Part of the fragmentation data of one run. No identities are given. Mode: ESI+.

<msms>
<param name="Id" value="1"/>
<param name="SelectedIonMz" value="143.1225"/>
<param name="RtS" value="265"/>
<peak_mz>83.002 111.007 40.006 60.959 101.975 133.860 42.032 43.058 51.974 55.069 55.958 57.979 58.938 59.089 70.034 72.941 75.022 77.041</peak_mz>
<ab>100.00 75.00 25.00 25.00 25.00 25.00 21.42 21.42 21.42 21.42 21.42 21.42 21.42 21.42 21.42 21.42 21.42 21.42</ab>
</msms>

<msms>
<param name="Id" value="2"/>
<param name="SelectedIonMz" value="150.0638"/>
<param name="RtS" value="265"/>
<peak_mz>61.012 56.051 74.026 87.029 44.982 84.047</peak_mz>
<ab>100.00 75.68 8.59 6.00 2.37 2.04</ab>
</msms>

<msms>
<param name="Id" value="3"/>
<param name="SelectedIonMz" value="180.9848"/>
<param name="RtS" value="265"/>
<peak_mz>98.979 54.986 71.953</peak_mz>
<ab>100.00 7.06 2.32</ab>
</msms>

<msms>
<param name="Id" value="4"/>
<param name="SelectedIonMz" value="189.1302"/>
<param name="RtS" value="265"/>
<peak_mz>98.978 86.099 44.051 72.083 54.989 70.067 106.967 71.957 132.106 84.087 116.989</peak_mz>
<ab>100.00 89.65 28.03 11.76 4.71 4.71 4.71 3.77 3.77 2.83 2.83</ab>
</msms>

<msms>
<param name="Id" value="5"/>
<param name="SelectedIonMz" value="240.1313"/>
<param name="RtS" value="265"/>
<peak_mz>98.976 178.098 222.122 72.080 86.100 145.057 160.082 180.971 56.964 99.991 106.062 128.085 132.085 136.095 137.064 141.003 150.096 153.012</peak_mz>
<ab>100.00 41.28 30.96 20.64 20.64 20.64 20.64 20.64 10.32 10.32 10.32 10.32 10.32 10.32 10.32 10.32 8.84 8.84</ab>
</msms>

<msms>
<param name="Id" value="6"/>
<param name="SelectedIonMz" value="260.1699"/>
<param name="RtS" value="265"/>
<peak_mz>98.978 86.099 116.989 130.055 140.005</peak_mz>
<ab>100.00 3.53 2.62 2.62 2.10</ab>
</msms>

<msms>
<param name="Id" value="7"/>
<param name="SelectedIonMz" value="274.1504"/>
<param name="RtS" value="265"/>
<peak_mz>98.978 124.055 142.063 214.100 86.099 168.087 44.051 82.999 111.004 186.100 56.966 81.048 85.989 100.026 115.009 153.085 154.933 156.001</peak_mz>
<ab>100.00 74.22 66.26 42.99 42.19 26.76 20.07 20.07 20.07 20.07 13.38 13.38 13.38 13.38 13.38 13.38 13.38 13.38</ab>
</msms>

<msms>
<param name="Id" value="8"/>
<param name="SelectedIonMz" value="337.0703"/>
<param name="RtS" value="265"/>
<peak_mz>188.009 182.087 154.091 56.964 83.975 86.100 168.099 179.093 183.015 196.026 204.048 206.022 214.963 278.082 324.301 81.999 84.962 93.997</peak_mz>
<ab>100.00 41.99 25.20 16.80 16.80 16.80 16.80 16.80 16.80 16.80 16.80 16.80 16.80 16.80 16.80 8.40 8.40 8.40</ab>
</msms>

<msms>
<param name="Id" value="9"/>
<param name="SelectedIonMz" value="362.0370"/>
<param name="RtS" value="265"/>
<peak_mz>260.967 214.961 270.978 172.950 302.160 231.087 102.971 147.090 154.942 170.053 185.101 190.009 196.950 216.954 269.970 321.110 156.952 171.068</peak_mz>
<ab>100.00 92.19 70.46 58.50 46.80 35.11 23.40 23.40 23.40 23.40 23.40 23.40 23.40 23.40 23.40 23.40 11.70 11.70</ab>
</msms>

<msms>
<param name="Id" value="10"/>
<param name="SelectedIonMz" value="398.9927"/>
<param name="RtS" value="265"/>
<peak_mz>256.975 286.036 227.095 214.961 98.973 110.070 136.067 190.009 250.101 268.015 341.103 154.914 157.165 159.093 170.055 172.793 180.992 184.944</peak_mz>
<ab>100.00 28.12 19.76 14.82 9.88 9.88 9.88 9.88 9.88 9.88 9.88 4.94 4.94 4.94 4.94 4.94 4.94 4.94</ab>
</msms>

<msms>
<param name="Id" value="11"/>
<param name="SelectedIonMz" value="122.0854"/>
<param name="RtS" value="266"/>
<peak_mz>56.051 57.035 41.040 72.039 77.042 44.983 69.032 74.062 75.904 79.029 93.858 94.016 122.089 43.009 44.050 48.042 53.015 54.035</peak_mz>
<ab>100.00 100.00 39.99 39.99 39.99 20.00 20.00 20.00 20.00 20.00 20.00 20.00 20.00 17.14 17.14 17.14 17.14 17.14</ab>
</msms>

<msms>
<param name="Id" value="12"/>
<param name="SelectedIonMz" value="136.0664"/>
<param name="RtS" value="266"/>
<peak_mz>119.036 92.028 46.073 65.017 67.031 94.044 109.055 91.054 42.034 44.051 45.057 47.067 54.991 82.040 89.103 90.023 107.048 113.046</peak_mz>
<ab>100.00 27.34 16.41 16.41 16.41 16.41 16.41 10.94 5.47 5.47 5.47 5.47 5.47 5.47 5.47 5.47 5.47 5.47</ab>
</msms>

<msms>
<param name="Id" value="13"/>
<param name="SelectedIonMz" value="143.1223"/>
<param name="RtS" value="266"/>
<peak_mz>111.007 43.018 83.002 101.013 55.960 72.918 84.999 87.883 98.110 100.106 101.141 101.977 119.032 128.067 136.043 40.943 42.036 43.923</peak_mz>
<ab>100.00 66.65 66.65 66.65 33.33 33.33 33.33 33.33 33.33 33.33 33.33 33.33 33.33 33.33 33.33 28.56 28.56 28.56</ab>
</msms>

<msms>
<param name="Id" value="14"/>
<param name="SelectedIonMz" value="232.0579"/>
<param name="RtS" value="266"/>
<peak_mz>85.032 56.052 139.032 56.967 60.083 61.014 126.046 156.015 55.052 104.058 113.012 169.094 186.049 71.057 71.950 83.005 85.976 87.033</peak_mz>
<ab>100.00 16.30 16.30 12.22 12.22 12.22 12.22 12.22 8.15 8.15 8.15 8.15 8.15 4.07 4.07 4.07 4.07 4.07</ab>
</msms>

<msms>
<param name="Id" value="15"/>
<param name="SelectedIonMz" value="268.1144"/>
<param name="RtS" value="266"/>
<peak_mz>136.066 98.976 67.054 85.033 97.989 181.068 208.028 223.977 57.033 59.057 65.989 73.007 83.976 86.099 112.988 122.075 124.012 132.080</peak_mz>
<ab>100.00 83.98 24.05 16.03 16.03 16.03 16.03 16.03 8.01 8.01 8.01 8.01 8.01 8.01 8.01 8.01 8.01 8.01</ab>
</msms>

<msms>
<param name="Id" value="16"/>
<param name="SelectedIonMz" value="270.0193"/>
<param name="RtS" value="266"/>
<peak_mz>188.011 81.998 56.965 142.006 102.954 144.023 86.958 93.997 98.980 103.929 118.952 170.057 71.953 100.943 112.010 120.086 127.986 138.956</peak_mz>
<ab>100.00 79.30 58.79 56.93 38.82 38.82 23.29 23.29 23.29 23.29 23.29 23.29 15.53 15.53 15.53 15.53 15.53 15.53</ab>
</msms>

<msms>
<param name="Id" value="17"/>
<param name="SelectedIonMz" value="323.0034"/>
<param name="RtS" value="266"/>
<peak_mz>240.997 98.975 259.000 86.098 104.992 188.011 240.269</peak_mz>
<ab>100.00 30.86 3.93 2.62 2.62 2.62 2.62</ab>
</msms>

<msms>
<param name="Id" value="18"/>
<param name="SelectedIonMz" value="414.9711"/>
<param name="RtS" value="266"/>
<peak_mz>256.970 98.979 274.988 312.076 314.075 214.956 244.026 270.060 271.045 289.055 298.194 357.115 86.096 107.870 165.973 169.145 197.134 206.028</peak_mz>
<ab>100.00 12.51 10.01 7.51 7.51 5.00 5.00 5.00 5.00 5.00 5.00 5.00 2.50 2.50 2.50 2.50 2.50 2.50</ab>
</msms>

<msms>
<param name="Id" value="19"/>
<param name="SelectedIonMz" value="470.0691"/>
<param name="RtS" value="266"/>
<peak_mz>328.058 256.970 410.043 296.955 312.078 368.977 415.247 49.004 98.085 114.842 127.910 132.105 150.047 180.988 212.106 268.066 270.058 284.137</peak_mz>
<ab>100.00 40.27 30.21 20.14 20.14 20.14 20.14 10.07 10.07 10.07 10.07 10.07 10.07 10.07 10.07 10.07 10.07 10.07</ab>
</msms>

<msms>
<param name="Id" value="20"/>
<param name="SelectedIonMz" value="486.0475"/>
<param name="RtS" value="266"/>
<peak_mz>328.053 486.051 312.933 346.066 384.957 470.073 470.210 86.073 125.153 130.069 147.867 214.963 238.002 254.140 256.970 286.036 337.115 337.980</peak_mz>
<ab>100.00 32.89 11.14 11.14 11.14 11.14 11.14 5.57 5.57 5.57 5.57 5.57 5.57 5.57 5.57 5.57 5.57 5.57</ab>
</msms>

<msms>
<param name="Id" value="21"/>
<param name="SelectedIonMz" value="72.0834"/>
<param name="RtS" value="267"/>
<peak_mz>42.032 42.338 55.958 72.080 53.492 54.062 54.379 55.061 55.584 56.968 57.535 57.719 58.070 59.990 61.324 61.810 62.468 62.828</peak_mz>
<ab>100.00 100.00 100.00 100.00 85.69 85.69 85.69 85.69 85.69 85.69 85.69 85.69 85.69 85.69 85.69 85.69 85.69 85.69</ab>
</msms>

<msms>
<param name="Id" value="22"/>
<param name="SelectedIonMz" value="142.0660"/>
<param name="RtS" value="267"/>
<peak_mz>54.987 83.005 100.986 56.047 56.983 71.951 73.951 83.981 95.036 40.988 43.018 44.036 47.985 58.022 67.091 69.993 72.081 75.026</peak_mz>
<ab>100.00 100.00 100.00 50.00 50.00 50.00 50.00 50.00 50.00 42.85 42.85 42.85 42.85 42.85 42.85 42.85 42.85 42.85</ab>
</msms>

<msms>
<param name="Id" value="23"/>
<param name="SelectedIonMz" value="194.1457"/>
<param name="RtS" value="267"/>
<peak_mz>88.079 70.069 42.035 57.033 81.035 82.060 132.093 151.064 164.071 166.067 43.055 44.058 45.033 50.002 53.905 59.015 65.036 66.967</peak_mz>
<ab>100.00 60.01 39.99 20.00 20.00 20.00 20.00 20.00 20.00 20.00 17.14 17.14 17.14 17.14 17.14 17.14 17.14 17.14</ab>
</msms>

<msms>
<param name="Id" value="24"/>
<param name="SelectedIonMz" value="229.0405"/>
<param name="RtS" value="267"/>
<peak_mz>81.999 56.966 146.921 93.997 98.980 142.006 70.065 86.960 109.994 116.074 120.087 71.956 72.958 79.983 86.101 102.934 103.926 111.014</peak_mz>
<ab>100.00 62.79 52.54 24.32 24.32 24.32 18.24 18.24 18.24 18.24 18.24 12.16 12.16 12.16 12.16 12.16 12.16 12.16</ab>
</msms>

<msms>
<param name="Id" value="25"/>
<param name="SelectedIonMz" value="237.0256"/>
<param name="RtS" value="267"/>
<peak_mz>125.072 108.048 67.056 98.978 146.921 56.967 81.999 86.098 97.947 103.923 107.035 124.067 142.001 154.937 170.049 174.055 195.918 163.081</peak_mz>
<ab>100.00 60.01 39.99 39.99 39.99 20.00 20.00 20.00 20.00 20.00 20.00 20.00 20.00 20.00 20.00 20.00 20.00 17.14</ab>
</msms>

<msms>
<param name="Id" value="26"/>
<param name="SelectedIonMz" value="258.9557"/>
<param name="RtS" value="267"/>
<peak_mz>98.978 99.980 111.013 154.939 172.942 196.948 56.964 72.071 100.981 112.047 112.925 125.065 136.065 141.041 157.973 176.969 198.979 52.063</peak_mz>
<ab>100.00 8.81 8.81 8.81 8.81 8.81 4.41 4.41 4.41 4.41 4.41 4.41 4.41 4.41 4.41 4.41 4.41 3.78</ab>
</msms>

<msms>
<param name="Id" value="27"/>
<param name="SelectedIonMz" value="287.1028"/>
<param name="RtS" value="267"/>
<peak_mz>156.004 56.963 188.013 112.013 214.969 98.979 119.075 142.001 198.967 270.069 64.045 67.984 70.065 81.999 83.979 97.999 102.951 124.009</peak_mz>
<ab>100.00 32.37 32.37 24.28 24.28 16.19 16.19 16.19 16.19 16.19 8.09 8.09 8.09 8.09 8.09 8.09 8.09 8.09</ab>
</msms>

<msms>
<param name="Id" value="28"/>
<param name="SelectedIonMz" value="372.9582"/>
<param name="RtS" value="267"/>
<peak_mz>244.026 256.973 312.935 214.960 313.077 332.048 140.921 196.948 200.980 202.961 288.014 311.043 50.073 58.063 98.982 111.010 156.004 163.987</peak_mz>
<ab>100.00 100.00 100.00 75.00 75.00 75.00 50.00 50.00 50.00 50.00 50.00 50.00 25.00 25.00 25.00 25.00 25.00 25.00</ab>
</msms>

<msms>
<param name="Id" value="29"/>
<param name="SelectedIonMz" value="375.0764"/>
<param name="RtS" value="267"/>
<peak_mz>256.970 290.033 214.960 86.104 243.059 375.073 72.087 98.978 124.936 132.103 154.937 182.018 207.089 210.029 212.991 226.125 227.997 230.033</peak_mz>
<ab>100.00 38.62 28.96 19.31 19.31 19.31 9.66 9.66 9.66 9.66 9.66 9.66 9.66 9.66 9.66 9.66 9.66 9.66</ab>
</msms>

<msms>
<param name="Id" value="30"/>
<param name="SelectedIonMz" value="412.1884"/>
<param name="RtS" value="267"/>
<peak_mz>286.036 182.088 269.127 60.048 136.085 169.066 268.022 330.059 334.159 74.061 116.079 213.094 223.111 329.053 350.153 376.167 61.036 144.072</peak_mz>
<ab>100.00 40.43 18.92 14.18 14.18 14.18 14.18 14.18 14.18 9.46 9.46 9.46 9.46 9.46 9.46 9.46 4.73 4.73</ab>
</msms>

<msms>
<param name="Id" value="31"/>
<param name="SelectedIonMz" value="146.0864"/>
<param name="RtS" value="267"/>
<peak_mz>86.064 69.036 43.019 45.034 44.015 87.051 58.997 84.086</peak_mz>
<ab>100.00 11.95 10.22 5.30 3.97 3.97 2.65 2.65</ab>
</msms>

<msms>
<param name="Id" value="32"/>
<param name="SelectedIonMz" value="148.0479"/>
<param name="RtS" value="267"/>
<peak_mz>74.006 86.062 88.023 46.997 60.081 45.036 56.052 62.975 84.047 89.045 102.006 106.967 120.023 43.054 44.050 58.067 59.056 70.033</peak_mz>
<ab>100.00 23.08 21.74 17.40 13.05 8.70 8.70 8.70 8.70 8.70 8.70 8.70 8.70 4.35 4.35 4.35 4.35 4.35</ab>
</msms>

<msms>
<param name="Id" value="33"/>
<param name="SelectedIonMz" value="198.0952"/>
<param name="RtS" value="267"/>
<peak_mz>98.978 138.069 96.058 54.985 71.956 110.075 69.046</peak_mz>
<ab>100.00 40.19 36.60 5.70 3.22 3.04 2.63</ab>
</msms>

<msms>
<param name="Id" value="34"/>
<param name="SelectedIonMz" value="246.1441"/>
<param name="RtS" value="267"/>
<peak_mz>85.032 98.979 60.082 86.098 103.011 54.985 71.954 87.056 118.957 136.065 138.068 141.105 144.107 162.124 170.055 198.981 246.140 43.008</peak_mz>
<ab>100.00 18.13 8.32 6.24 6.24 4.16 4.16 4.16 4.16 4.16 4.16 4.16 4.16 4.16 4.16 4.16 4.16 2.08</ab>
</msms>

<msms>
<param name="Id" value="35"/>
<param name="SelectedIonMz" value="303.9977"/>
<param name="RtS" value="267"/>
<peak_mz>98.979 202.941 85.030 130.941 154.939 184.942 211.965 231.027 286.074 58.063 86.099 102.954 104.049 104.997 111.118 112.925 140.961 142.008</peak_mz>
<ab>100.00 36.11 24.07 24.07 24.07 24.07 24.07 24.07 24.07 12.04 12.04 12.04 12.04 12.04 12.04 12.04 12.04 12.04</ab>
</msms>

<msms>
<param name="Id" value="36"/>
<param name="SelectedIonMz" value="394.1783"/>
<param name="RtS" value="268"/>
<peak_mz>252.067 312.083 136.067 169.070 330.074 236.087 86.100 176.076 198.985 334.156 113.066 142.043 154.049 156.957 165.146 170.869 188.003 204.042</peak_mz>
<ab>100.00 100.00 79.98 79.98 79.98 60.01 39.99 39.99 39.99 39.99 20.00 20.00 20.00 20.00 20.00 20.00 20.00 20.00</ab>
</msms>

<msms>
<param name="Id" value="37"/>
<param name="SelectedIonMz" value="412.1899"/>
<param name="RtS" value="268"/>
<peak_mz>286.036 182.088 269.130 60.047 334.149 136.082 223.118 74.059 165.061 169.066 252.058 371.052 376.165 119.058 144.073 154.937 213.096 251.115</peak_mz>
<ab>100.00 29.88 22.28 18.79 18.79 15.03 15.03 11.27 11.27 11.27 11.27 11.27 11.27 7.51 7.51 7.51 7.51 7.51</ab>
</msms>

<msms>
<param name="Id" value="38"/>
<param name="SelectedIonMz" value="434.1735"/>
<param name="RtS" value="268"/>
<peak_mz>271.100 434.179 286.047 128.038 182.090 253.092 269.123 303.143 352.052 390.144 416.158 86.101 111.124 133.085 166.054 171.077 185.030 223.111</peak_mz>
<ab>100.00 78.08 29.74 14.87 14.87 14.87 14.87 14.87 14.87 14.87 14.87 7.43 7.43 7.43 7.43 7.43 7.43 7.43</ab>
</msms>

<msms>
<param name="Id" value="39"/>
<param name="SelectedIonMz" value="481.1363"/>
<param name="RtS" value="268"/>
<peak_mz>399.131 256.975 323.140 328.062 421.127 441.530 252.067 266.967 271.112 274.987 321.120 329.658 330.051 338.988 344.013 346.023 350.845 357.048</peak_mz>
<ab>100.00 40.28 16.32 10.88 10.88 10.88 5.44 5.44 5.44 5.44 5.44 5.44 5.44 5.44 5.44 5.44 5.44 5.44</ab>
</msms>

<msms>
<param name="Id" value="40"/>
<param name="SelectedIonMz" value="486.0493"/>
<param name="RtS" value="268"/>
<peak_mz>328.052 214.971 197.137 256.979 346.060 86.939 101.062 123.997 145.113 182.081 250.743 267.017 312.947 337.998 341.136 355.035 358.175 366.271</peak_mz>
<ab>100.00 27.88 18.58 18.58 18.58 9.29 9.29 9.29 9.29 9.29 9.29 9.29 9.29 9.29 9.29 9.29 9.29 9.29</ab>
</msms>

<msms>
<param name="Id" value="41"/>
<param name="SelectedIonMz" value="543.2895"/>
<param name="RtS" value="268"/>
<peak_mz>269.125 376.170 182.094 213.094 328.047 394.180 60.049 74.064 132.109 136.083 144.073 223.116 251.113 350.153 42.962 105.101 169.074 212.098</peak_mz>
<ab>100.00 58.94 37.99 33.37 17.60 17.60 11.73 11.73 11.73 11.73 11.73 11.73 11.73 11.73 5.87 5.87 5.87 5.87</ab>
</msms>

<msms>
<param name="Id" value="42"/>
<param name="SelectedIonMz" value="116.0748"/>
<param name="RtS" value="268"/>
<peak_mz>70.070 56.050 56.967 72.060 42.040 48.064 49.987 53.935 55.027 60.060 62.980 63.982 65.011 66.036 68.083 70.909 74.079 74.939</peak_mz>
<ab>100.00 20.00 20.00 20.00 17.14 17.14 17.14 17.14 17.14 17.14 17.14 17.14 17.14 17.14 17.14 17.14 17.14 17.14</ab>
</msms>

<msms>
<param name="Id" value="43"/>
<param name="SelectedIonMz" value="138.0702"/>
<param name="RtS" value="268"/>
<peak_mz>92.055 94.067 96.063 48.058 52.030 65.043 67.056 77.037 78.041 111.016 121.044 41.039 44.036 46.910 54.034 55.023 55.972 57.974</peak_mz>
<ab>100.00 66.65 66.65 33.33 33.33 33.33 33.33 33.33 33.33 33.33 33.33 28.56 28.56 28.56 28.56 28.56 28.56 28.56</ab>
</msms>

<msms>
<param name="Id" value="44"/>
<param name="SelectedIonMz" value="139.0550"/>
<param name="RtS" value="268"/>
<peak_mz>93.048 56.967 121.042 66.035 95.063 68.052 97.043 41.046 42.034 54.034 69.035 79.035 79.943 83.067 94.026 111.060 122.048 123.097</peak_mz>
<ab>100.00 66.46 56.59 25.02 10.33 5.16 5.16 2.58 2.58 2.58 2.58 2.58 2.58 2.58 2.58 2.58 2.58 2.58</ab>
</msms>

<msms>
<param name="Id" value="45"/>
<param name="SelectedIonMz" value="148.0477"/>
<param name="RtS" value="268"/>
<peak_mz>74.007 46.995 70.030 88.042 101.999 121.042 45.034 56.053 58.065 60.084 93.048 143.842 41.000 43.021 56.968 62.973 64.927 68.986</peak_mz>
<ab>100.00 10.69 10.69 10.69 8.02 8.02 5.35 5.35 5.35 5.35 5.35 5.35 2.67 2.67 2.67 2.67 2.67 2.67</ab>
</msms>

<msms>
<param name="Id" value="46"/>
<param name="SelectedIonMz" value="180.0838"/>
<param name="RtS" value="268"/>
<peak_mz>56.966 55.054 70.068 72.079 96.063 110.070 138.069 41.041 45.040 68.052 79.053 79.958 98.982 107.075 108.080 120.076 121.076 123.076</peak_mz>
<ab>100.00 13.23 13.23 13.23 13.23 13.23 13.23 6.62 6.62 6.62 6.62 6.62 6.62 6.62 6.62 6.62 6.62 6.62</ab>
</msms>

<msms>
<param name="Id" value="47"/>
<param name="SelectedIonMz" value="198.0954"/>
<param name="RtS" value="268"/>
<peak_mz>138.071 96.058 98.977 110.074 54.987 69.048 156.084 120.059</peak_mz>
<ab>100.00 97.90 38.28 7.15 3.98 3.37 2.43 2.37</ab>
</msms>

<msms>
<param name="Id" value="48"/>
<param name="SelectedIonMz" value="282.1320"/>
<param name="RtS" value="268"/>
<peak_mz>98.976 150.082 96.058 138.071 240.994 54.986 110.073 199.987 56.965 124.009 176.998 204.036 259.006 43.015 65.966 69.047 71.957 86.099</peak_mz>
<ab>100.00 71.97 39.40 35.21 22.39 8.27 8.27 8.27 5.51 5.51 5.51 5.51 5.51 2.76 2.76 2.76 2.76 2.76</ab>
</msms>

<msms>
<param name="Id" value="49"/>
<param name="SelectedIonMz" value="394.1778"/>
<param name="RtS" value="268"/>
<peak_mz>312.070 236.089 252.069 334.153 98.982 150.082 169.062 176.079 198.988 245.063 288.152 55.900 86.103 98.082 112.075 113.060 123.998 132.108</peak_mz>
<ab>100.00 75.00 75.00 75.00 50.00 50.00 50.00 50.00 50.00 50.00 50.00 25.00 25.00 25.00 25.00 25.00 25.00 25.00</ab>
</msms>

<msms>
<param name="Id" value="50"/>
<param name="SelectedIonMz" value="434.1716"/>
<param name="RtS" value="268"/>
<peak_mz>271.104 434.169 243.045 303.138 372.135 374.101 156.070 176.068 205.049 214.141 227.062 231.985 245.017 252.053 253.089 265.059 268.137 270.064</peak_mz>
<ab>100.00 79.98 39.99 39.99 39.99 39.99 20.00 20.00 20.00 20.00 20.00 20.00 20.00 20.00 20.00 20.00 20.00 20.00</ab>
</msms>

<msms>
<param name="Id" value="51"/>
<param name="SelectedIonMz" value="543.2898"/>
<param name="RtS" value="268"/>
<peak_mz>269.129 376.170 182.086 394.179 213.099 350.155 136.080 194.041 60.051 148.082 165.055 169.068 179.066 185.095 207.821 223.121 251.117 307.159</peak_mz>
<ab>100.00 64.31 60.01 60.01 36.01 36.01 24.00 24.00 12.00 12.00 12.00 12.00 12.00 12.00 12.00 12.00 12.00 12.00</ab>
</msms>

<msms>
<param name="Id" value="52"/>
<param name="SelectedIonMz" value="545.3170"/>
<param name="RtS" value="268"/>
<peak_mz>258.122 357.191 329.196 124.054 183.083 240.112 315.186 362.036 503.997 504.202 40.982 86.080 93.887 129.104 189.141 215.084 216.155 233.284</peak_mz>
<ab>100.00 100.00 75.00 50.00 50.00 50.00 50.00 50.00 50.00 50.00 25.00 25.00 25.00 25.00 25.00 25.00 25.00 25.00</ab>
</msms>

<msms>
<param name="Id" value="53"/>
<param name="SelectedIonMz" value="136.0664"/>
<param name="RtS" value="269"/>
<peak_mz>119.038 136.065 92.024 94.046 67.032 109.052 118.067 42.048 65.011 75.054 77.015 82.044 91.064 106.040 42.916 47.076 52.048 54.934</peak_mz>
<ab>100.00 39.21 22.95 17.21 11.47 11.47 11.47 5.74 5.74 5.74 5.74 5.74 5.74 5.74 4.92 4.92 4.92 4.92</ab>
</msms>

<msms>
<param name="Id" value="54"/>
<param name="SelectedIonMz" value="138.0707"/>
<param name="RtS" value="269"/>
<peak_mz>96.059 92.053 94.065 136.064 65.039 69.048 119.042 41.983 43.017 54.034 56.044 56.970 66.094 67.017 68.024 72.982 74.911 77.012</peak_mz>
<ab>100.00 72.71 72.71 36.35 18.18 18.18 18.18 15.59 15.59 15.59 15.59 15.59 15.59 15.59 15.59 15.59 15.59 15.59</ab>
</msms>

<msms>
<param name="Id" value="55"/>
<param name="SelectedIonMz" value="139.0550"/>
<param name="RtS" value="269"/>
<peak_mz>93.048 56.965 121.045 66.035 95.062 41.039 68.051 97.042 54.033 61.929 67.044 79.952 81.053 92.048 94.057 96.070 123.069</peak_mz>
<ab>100.00 67.24 32.08 27.59 11.61 6.97 6.97 4.64 2.32 2.32 2.32 2.32 2.32 2.32 2.32 2.32 2.32</ab>
</msms>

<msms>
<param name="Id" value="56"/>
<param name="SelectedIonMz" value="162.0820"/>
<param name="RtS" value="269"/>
<peak_mz>84.045 56.050 41.039 85.030 93.046 116.072 118.089 121.038</peak_mz>
<ab>100.00 25.63 9.02 2.73 2.73 2.73 2.73 2.73</ab>
</msms>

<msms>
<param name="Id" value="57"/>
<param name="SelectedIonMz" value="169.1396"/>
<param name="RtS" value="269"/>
<peak_mz>134.064 96.046 152.072 68.051 84.048 57.076 98.055 109.081 124.082 43.019 56.058 70.042 77.040 78.033 79.053 81.050 87.003 95.066</peak_mz>
<ab>100.00 58.94 58.94 44.21 44.21 29.47 29.47 29.47 29.47 14.73 14.73 14.73 14.73 14.73 14.73 14.73 14.73 14.73</ab>
</msms>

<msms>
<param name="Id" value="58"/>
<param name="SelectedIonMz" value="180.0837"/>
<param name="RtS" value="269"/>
<peak_mz>56.965 96.059 45.034 69.047 137.111 138.069 41.041 42.036 60.043 81.068 93.919 110.074 120.081 122.994 134.056 135.111 45.984 48.022</peak_mz>
<ab>100.00 40.48 20.24 20.24 20.24 20.24 10.12 10.12 10.12 10.12 10.12 10.12 10.12 10.12 10.12 10.12 8.67 8.67</ab>
</msms>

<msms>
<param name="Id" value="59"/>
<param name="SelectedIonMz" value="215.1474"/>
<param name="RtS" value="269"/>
<peak_mz>70.067 98.976 154.937 112.924 172.953 54.987 56.966 71.954 72.084 142.958 196.952</peak_mz>
<ab>100.00 29.17 24.05 7.36 6.44 2.58 2.58 2.58 2.58 2.58 2.58</ab>
</msms>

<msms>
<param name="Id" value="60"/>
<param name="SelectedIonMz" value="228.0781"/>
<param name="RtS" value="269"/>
<peak_mz>228.078 210.070 70.067 98.983 126.038 56.966 81.959 154.940 182.073 183.077 184.052 186.029 71.951 85.012 103.011 104.052 112.928 127.003</peak_mz>
<ab>100.00 39.62 29.71 29.71 29.71 19.81 19.81 19.81 19.81 19.81 19.81 19.81 9.91 9.91 9.91 9.91 9.91 9.91</ab>
</msms>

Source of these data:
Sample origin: Homo sapiens
Instrument: ABI Sciex 6600 TripleTOF
Run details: strain: MCF-7; material: breast cancer cells; genotype: YEATS5 knockdown; sample source: MCF-7 cell; chromatography: Reversed phase; ACQUITY UPLC BEH Amide (100 x 2.1mm,1.7um)
Title: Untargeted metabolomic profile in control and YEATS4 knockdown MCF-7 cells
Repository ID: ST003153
